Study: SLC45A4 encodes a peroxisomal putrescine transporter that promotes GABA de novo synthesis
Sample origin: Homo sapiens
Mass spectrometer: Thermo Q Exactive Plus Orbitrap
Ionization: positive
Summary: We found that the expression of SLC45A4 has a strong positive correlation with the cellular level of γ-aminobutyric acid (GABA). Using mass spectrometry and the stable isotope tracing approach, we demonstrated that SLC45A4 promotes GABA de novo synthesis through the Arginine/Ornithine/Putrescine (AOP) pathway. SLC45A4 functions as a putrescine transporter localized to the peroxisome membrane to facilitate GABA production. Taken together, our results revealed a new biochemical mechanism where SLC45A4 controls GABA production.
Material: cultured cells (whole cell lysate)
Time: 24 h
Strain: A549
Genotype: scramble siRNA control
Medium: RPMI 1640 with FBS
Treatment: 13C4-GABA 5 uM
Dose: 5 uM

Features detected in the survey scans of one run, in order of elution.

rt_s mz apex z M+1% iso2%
577 234.917 3.5e4 - - -
577 279.914 3.2e4 - - -
579 162.907 9.3e4 - - -
581 631.074 6.2e4 - - -
581 674.033 6.0e4 - - -
582 204.086 2.0e5 - - -
582 422.035 5.6e4 - - -
582 668.017 5.0e4 - - -
582 186.076 5.0e4 - - -
582 348.070 4.8e4 - - -
582 630.070 2.9e5 - - -
582 652.052 1.6e5 1 19 -
582 625.114 1.5e5 1 19 -
582 646.035 6.7e4 - - -
582 96.045 5.2e4 - - -
582 138.055 4.8e4 - - -
583 136.078 6.3e4 - - -
584 205.082 3.9e4 - - -
584 285.188 3.1e4 - - -
585 148.097 3.2e4 - - -
586 273.253 4.3e4 - - -
586 762.083 3.4e4 - - -
587 784.064 8.5e4 1 28 -
587 176.084 3.4e4 - - -
587 306.263 3.2e4 - - -
587 407.283 1.6e5 - - -
587 708.079 1.5e5 1 21 -
587 332.561 7.2e4 2 31 -
587 478.323 6.5e4 - - -
587 350.217 4.5e4 - - -
587 464.307 3.5e4 - - -
588 431.384 1.1e5 1 29 -
588 168.154 5.5e4 - - -
588 239.665 5.0e4 - - -
588 675.105 3.2e4 - - -
588 175.119 5.7e4 - - -
588 253.081 3.5e4 - - -
589 351.535 6.0e4 - - -
589 702.062 5.7e4 - - -
589 195.624 5.3e4 - - -
589 164.056 3.7e4 - - -
589 357.055 3.3e4 - - -
589 335.073 1.0e5 - - -
589 110.072 3.5e4 - - -
590 186.112 4.1e4 - - -
591 191.066 6.3e4 - - -
592 436.341 1.0e5 - - -
594 350.155 1.6e5 - - -
594 325.042 3.2e4 - - -
594 349.061 1.3e5 - - -
595 371.043 5.2e4 - - -
595 365.026 3.6e4 - - -
595 447.029 4.7e4 - - -
596 615.153 4.0e4 - - -
598 112.051 4.7e4 - - -
598 237.996 8.4e4 - - -
599 216.014 9.1e4 - - -
599 291.016 3.5e4 - - -
600 234.025 1.5e5 - - -
600 589.044 1.7e5 1 18 -
600 422.035 1.3e5 - - -
600 213.046 4.3e4 - - -
600 605.008 3.1e4 - - -
601 405.009 1.3e5 - - -
602 189.073 3.6e4 - - -
602 611.025 8.8e4 - - -
603 633.007 3.4e4 - - -
603 198.185 4.3e4 - - -
608 204.086 4.6e4 - - -
610 111.056 4.8e4 - - -
614 265.955 6.6e4 - - -
614 184.889 5.2e4 - - -
615 118.065 3.3e4 - - -
616 186.995 1.1e5 - - -
616 234.917 5.2e4 - - -
616 226.987 4.4e4 - - -
616 299.970 3.2e4 - - -
616 502.973 4.1e4 - - -
616 156.948 3.3e4 - - -
616 259.154 3.7e4 - - -
618 302.973 1.5e5 - - -
618 250.949 3.3e4 - - -
620 378.960 3.6e4 - - -
620 107.967 6.5e4 - - -
620 286.942 6.1e4 - - -
620 144.927 1.0e5 - - -
622 85.042 3.1e4 - - -
622 168.946 1.2e5 - - -
622 426.987 9.2e4 - - -
622 322.990 3.2e4 - - -
624 306.093 4.2e4 - - -
625 243.026 3.4e4 - - -
628 170.057 1.1e5 - - -
630 428.036 1.3e5 - - -
630 450.018 4.4e4 - - -
630 297.907 3.9e4 - - -
632 130.159 1.7e5 - - -
634 262.897 6.6e4 - - -
635 404.922 3.2e4 - - -
636 249.071 6.3e4 - - -
636 208.169 3.3e4 - - -
638 284.959 4.2e4 - - -
640 203.150 4.8e4 - - -
642 178.024 3.5e4 - - -
643 156.042 1.5e5 - - -
643 157.049 3.2e4 - - -
649 319.898 3.2e4 - - -
651 183.974 4.0e4 - - -
652 380.857 4.1e4 - - -
653 279.005 1.0e5 - - -
653 395.894 4.4e4 - - -
653 256.889 5.1e4 - - -
653 278.880 4.4e4 - - -
654 237.978 1.5e5 - - -
654 218.934 1.2e5 - - -
654 243.983 5.7e4 - - -
655 236.944 5.0e4 - - -
656 177.957 6.0e4 - - -
656 398.830 3.5e4 - - -
656 376.848 8.5e4 - - -
657 452.844 4.5e4 - - -
657 474.826 4.4e4 - - -
657 297.916 2.0e5 - - -
657 382.865 7.8e4 - - -
657 316.911 3.5e4 - - -
657 496.808 3.3e4 - - -
657 338.892 1.3e5 - - -
658 316.961 8.4e4 - - -
658 445.382 3.5e4 - - -
659 260.010 3.3e4 - - -
659 360.883 5.4e4 - - -
660 300.891 8.2e4 - - -
660 240.925 1.7e5 - - -
660 354.866 9.8e4 - - -
660 158.922 7.1e4 - - -
661 373.911 5.6e4 - - -
661 85.042 3.5e4 - - -
663 275.934 1.3e5 - - -
664 195.968 3.1e4 - - -
668 746.097 4.9e4 - - -
669 625.004 8.9e4 - - -
669 449.337 5.9e4 - - -
669 402.210 3.1e4 - - -
669 603.022 1.9e5 - - -
669 405.009 1.3e5 - - -
670 422.035 1.2e5 - - -
670 350.217 3.1e4 - - -
671 581.040 3.8e4 - - -
671 360.032 7.4e4 - - -
671 423.031 6.0e4 - - -
671 583.977 3.7e4 - - -
671 577.959 3.4e4 - - -
671 665.127 5.8e4 - - -
672 367.134 2.9e5 1 16 -
672 366.040 1.9e5 1 13 -
672 304.066 9.3e4 - - -
672 400.148 4.6e4 - - -
672 380.129 4.2e4 - - -
672 501.963 3.8e4 - - -
672 464.018 1.8e5 - - -
672 401.050 8.0e4 - - -
672 479.981 6.0e4 - - -
672 486.000 5.0e4 - - -
673 388.022 5.2e4 - - -
673 373.175 4.0e4 - - -
673 604.026 3.4e4 - - -
673 399.144 2.5e5 - - -
673 458.000 6.4e4 - - -
673 346.063 3.3e4 - - -
677 401.206 1.1e5 - - -
677 149.128 5.3e4 - - -
684 360.874 7.3e4 - - -
684 398.830 3.2e4 - - -
684 382.855 3.1e4 - - -
685 340.883 3.7e4 - - -
691 335.181 4.7e4 - - -
691 649.942 3.2e4 - - -
692 197.193 4.3e4 - - -
693 529.985 2.3e5 - - -
693 179.155 1.3e5 - - -
693 551.967 7.0e4 - - -
694 151.168 4.0e4 - - -
694 567.931 3.7e4 - - -
694 525.029 3.4e4 - - -
695 586.975 3.4e4 - - -
696 337.898 3.7e4 - - -
697 178.122 4.0e4 - - -
702 117.114 3.9e4 - - -
708 271.107 4.0e4 - - -
709 402.000 4.4e4 - - -
709 313.088 1.1e5 - - -
710 373.100 4.5e4 - - -
710 335.070 1.1e5 - - -
712 357.052 3.9e4 - - -
713 364.044 6.2e4 - - -
714 192.123 2.0e5 - - -
714 291.097 4.3e4 - - -
714 185.070 3.4e4 - - -
714 282.041 7.1e4 - - -
714 376.195 4.9e4 - - -
